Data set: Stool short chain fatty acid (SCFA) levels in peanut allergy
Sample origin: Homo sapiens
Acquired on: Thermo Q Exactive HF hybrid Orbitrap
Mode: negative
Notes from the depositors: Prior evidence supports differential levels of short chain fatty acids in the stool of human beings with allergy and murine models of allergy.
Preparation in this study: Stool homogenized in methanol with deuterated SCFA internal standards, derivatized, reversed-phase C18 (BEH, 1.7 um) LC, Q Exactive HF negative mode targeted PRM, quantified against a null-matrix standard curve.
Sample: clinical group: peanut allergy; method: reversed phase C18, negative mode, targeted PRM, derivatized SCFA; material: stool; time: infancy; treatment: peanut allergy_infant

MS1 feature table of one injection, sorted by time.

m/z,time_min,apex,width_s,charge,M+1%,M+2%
281.8552,4.68,6.0e3,10,-,-,-
324.9086,4.68,5.4e3,5,-,-,-
165.9300,4.68,4.7e3,2,-,-,-
232.7640,4.68,8.6e3,36,-,-,-
323.9387,4.68,7.5e3,38,-,-,-
282.8802,4.68,6.7e3,8,-,-,-
204.9367,4.68,6.3e3,2,-,-,-
222.9195,4.68,5.3e3,3,-,-,-
336.8913,4.68,5.2e3,2,-,-,-
327.8601,4.68,5.1e3,5,-,-,-
339.9123,4.69,7.5e3,2,-,-,-
383.8520,4.69,7.4e3,26,-,-,-
252.8839,4.69,5.7e3,5,-,-,-
244.9604,4.69,5.6e3,7,-,-,-
344.8225,4.69,4.8e3,4,-,-,-
213.8875,4.69,7.7e3,9,-,-,-
244.8883,4.69,6.5e3,13,-,-,-
155.8734,4.69,6.2e3,2,-,-,-
177.9517,4.69,5.0e3,2,-,-,-
276.9801,4.69,4.8e3,1,-,-,-
284.9548,4.69,4.6e3,2,-,-,-
233.9183,4.69,4.6e3,2,-,-,-
199.8994,4.69,2.0e4,7,-,-,-
400.9101,4.69,6.2e3,2,-,-,-
224.8829,4.69,5.5e3,2,-,-,-
325.9069,4.70,7.3e3,49,-,-,-
290.8740,4.70,6.6e3,15,-,-,-
441.8936,4.70,6.4e3,2,-,-,-
320.8914,4.70,5.6e3,3,-,-,-
297.9197,4.70,5.5e3,2,-,-,-
167.8361,4.70,5.3e3,3,-,-,-
198.0790,4.70,5.3e3,4,-,-,-
463.8966,4.70,7.3e3,3,-,-,-
242.8759,4.70,6.9e3,15,-,-,-
333.9301,4.70,5.1e3,3,-,-,-
226.9007,4.71,7.5e3,10,-,-,-
329.9077,4.71,6.0e3,4,-,-,-
240.9248,4.71,6.0e3,3,-,-,-
301.8785,4.71,5.8e3,3,-,-,-
300.9197,4.71,5.4e3,4,-,-,-
222.8858,4.71,7.9e3,60,-,-,-
362.9416,4.71,7.3e3,16,-,-,-
357.8580,4.71,6.9e3,16,-,-,-
163.0394,4.71,6.3e3,9,-,-,-
365.9028,4.71,6.1e3,10,-,-,-
191.1074,4.71,5.7e3,4,-,-,-
207.9759,4.71,5.6e3,2,-,-,-
250.8844,4.71,5.0e3,4,-,-,-
174.9977,4.72,2.0e4,3,-,-,-
235.9922,4.72,1.5e4,2,-,-,-
341.9061,4.72,7.9e3,41,-,-,-
349.8429,4.72,6.8e3,4,-,-,-
230.7664,4.72,6.6e3,12,-,-,-
270.9489,4.72,5.4e3,3,-,-,-
363.8764,4.72,5.0e3,2,-,-,-
393.8501,4.72,4.8e3,2,-,-,-
370.8872,4.73,1.6e4,97,-,-,-
278.0399,4.73,8.4e3,3,-,-,-
190.9042,4.73,7.0e3,15,-,-,-
231.9556,4.73,5.8e3,4,-,-,-
390.8926,4.73,5.7e3,2,-,-,-
305.8612,4.73,5.6e3,4,-,-,-
169.0864,4.73,5.5e3,3,-,-,-
150.9337,4.73,4.7e3,4,-,-,-
366.9312,4.73,7.5e3,21,-,-,-
296.8907,4.73,7.4e3,11,-,-,-
453.8561,4.73,5.6e3,4,-,-,-
254.9418,4.74,6.3e3,5,-,-,-
265.9281,4.74,5.3e3,5,-,-,-
332.9326,4.74,7.0e3,41,-,-,-
273.0482,4.74,6.9e3,4,-,-,-
303.9324,4.75,8.0e3,29,-,-,-
180.8126,4.75,7.4e3,7,-,-,-
456.8798,4.75,6.9e3,5,-,-,-
198.8850,4.75,6.6e3,7,-,-,-
395.9621,4.75,6.5e3,4,-,-,-
347.9427,4.75,5.8e3,4,-,-,-
186.8876,4.75,5.4e3,7,-,-,-
218.9634,4.75,4.8e3,3,-,-,-
363.8892,4.76,7.3e3,13,-,-,-
208.9533,4.76,6.0e3,3,-,-,-
309.8801,4.76,6.0e3,15,-,-,-
400.9100,4.76,5.5e3,2,-,-,-
166.0138,4.76,9.1e3,3,-,-,-
174.9964,4.77,2.5e4,4,-,-,-
235.9903,4.77,1.9e4,5,-,-,-
207.9846,4.77,9.8e3,17,-,-,-
320.8647,4.77,6.5e3,6,-,-,-
189.8885,4.77,6.2e3,42,-,-,-
264.9289,4.77,6.0e3,12,-,-,-
366.8704,4.77,5.7e3,5,-,-,-
285.9272,4.77,5.6e3,3,-,-,-
155.0706,4.77,5.2e3,3,-,-,-
231.8714,4.77,4.9e3,3,-,-,-
199.0973,4.77,4.5e3,3,-,-,-
181.0160,4.77,1.2e4,12,-,-,-
334.8811,4.77,6.3e3,4,-,-,-
433.8375,4.77,6.3e3,11,-,-,-
320.8915,4.77,5.8e3,5,-,-,-
352.9199,4.77,5.7e3,4,-,-,-
453.8562,4.77,5.4e3,3,-,-,-
256.9374,4.77,5.3e3,5,-,-,-
264.8726,4.77,5.0e3,4,-,-,-
318.9527,4.77,4.9e3,2,-,-,-
284.9548,4.78,7.2e3,5,-,-,-
214.9703,4.78,7.0e3,4,-,-,-
292.8707,4.78,6.3e3,2,-,-,-
222.9195,4.78,6.0e3,20,-,-,-
240.9248,4.78,5.3e3,4,-,-,-
229.9878,4.78,2.8e4,4,-,-,-
188.9488,4.78,4.9e3,3,-,-,-
422.9458,4.79,7.2e3,6,-,-,-
297.9756,4.79,5.7e3,2,-,-,-
344.9797,4.79,4.8e3,3,-,-,-
343.8941,4.79,8.0e3,72,-,-,-
333.8780,4.79,5.9e3,2,-,-,-
174.9334,4.79,5.2e3,3,-,-,-
305.8611,4.80,6.2e3,1,-,-,-
235.8630,4.80,1.7e4,6,-,-,-
209.0665,4.80,5.7e3,2,-,-,-
385.8684,4.80,4.9e3,2,-,-,-
306.8594,4.80,4.8e3,5,-,-,-
174.9149,4.80,2.3e4,2,-,-,-
180.9300,4.80,1.2e4,3,-,-,-
295.9057,4.80,7.4e3,32,-,-,-
395.9620,4.80,6.3e3,3,-,-,-
376.9043,4.80,6.1e3,2,-,-,-
447.9101,4.80,6.0e3,6,-,-,-
456.8797,4.80,5.8e3,2,-,-,-
250.9159,4.80,5.1e3,3,-,-,-
182.9210,4.81,1.9e4,3,-,-,-
224.0677,4.81,1.3e4,5,-,-,-
224.8829,4.81,4.8e3,2,-,-,-
363.8766,4.81,4.7e3,4,-,-,-
168.0020,4.81,4.6e3,1,-,-,-
180.8130,4.81,8.4e3,2,-,-,-
391.8887,4.81,6.9e3,8,-,-,-
271.9246,4.81,5.3e3,3,-,-,-
220.9239,4.81,4.8e3,2,-,-,-
237.9562,4.81,4.7e3,2,-,-,-
483.8550,4.82,5.5e3,11,-,-,-
272.9546,4.82,1.1e4,18,-,-,-
481.8775,4.82,4.8e3,4,-,-,-
249.9051,4.83,6.7e3,9,-,-,-
227.9668,4.83,5.7e3,3,-,-,-
177.9517,4.83,5.0e3,2,-,-,-
174.9153,4.83,1.9e4,4,-,-,-
185.9156,4.83,6.6e3,2,-,-,-
165.9300,4.83,6.0e3,4,-,-,-
308.9074,4.83,5.7e3,4,-,-,-
250.8844,4.83,5.2e3,1,-,-,-
199.8994,4.84,2.0e4,3,-,-,-
384.8631,4.84,7.1e3,6,-,-,-
285.9273,4.84,5.2e3,2,-,-,-
155.0706,4.84,5.0e3,3,-,-,-
385.8685,4.84,5.4e3,3,-,-,-
333.9300,4.84,4.7e3,4,-,-,-
207.9759,4.84,6.3e3,5,-,-,-
283.9546,4.84,5.7e3,2,-,-,-
218.9634,4.84,4.6e3,2,-,-,-
166.0138,4.85,9.1e3,3,-,-,-
317.8926,4.85,6.4e3,10,-,-,-
460.8577,4.85,5.5e3,7,-,-,-
491.8317,4.85,4.6e3,2,-,-,-
168.9055,4.85,7.5e3,6,-,-,-
180.8123,4.85,7.5e3,9,-,-,-
281.8552,4.85,6.9e3,14,-,-,-
270.9489,4.85,6.2e3,12,-,-,-
434.8744,4.85,5.8e3,1,-,-,-
184.8953,4.85,5.0e3,4,-,-,-
249.0307,4.85,5.0e3,11,-,-,-
174.9968,4.86,2.5e4,7,-,-,-
199.8993,4.86,1.9e4,2,-,-,-
235.9908,4.86,1.8e4,7,-,-,-
154.8977,4.86,1.2e4,86,-,-,-
438.8746,4.86,7.9e3,51,-,-,-
155.8734,4.86,7.6e3,9,-,-,-
271.9023,4.86,6.3e3,25,-,-,-
211.9080,4.86,5.8e3,8,-,-,-
186.9335,4.86,5.4e3,1,-,-,-
213.8875,4.86,5.3e3,4,-,-,-
199.0972,4.86,5.3e3,2,-,-,-
163.0394,4.86,5.2e3,4,-,-,-
320.8647,4.86,4.8e3,2,-,-,-
250.9160,4.86,4.6e3,1,-,-,-
182.9212,4.86,2.4e4,5,-,-,-
210.9834,4.86,1.6e4,49,-,-,-
333.8780,4.86,6.7e3,7,-,-,-
244.9604,4.87,6.1e3,11,-,-,-
423.8438,4.87,5.5e3,2,-,-,-
191.1074,4.87,5.1e3,4,-,-,-
308.9124,4.87,4.8e3,2,-,-,-
276.9225,4.87,8.0e3,7,-,-,-
192.9706,4.87,7.8e3,57,-,-,-
318.9527,4.87,7.5e3,4,-,-,-
265.9281,4.87,7.5e3,7,-,-,-
243.0112,4.87,7.0e3,16,-,-,-
257.8195,4.87,6.1e3,5,-,-,-
395.9620,4.87,6.0e3,4,-,-,-
324.9086,4.87,5.9e3,11,-,-,-
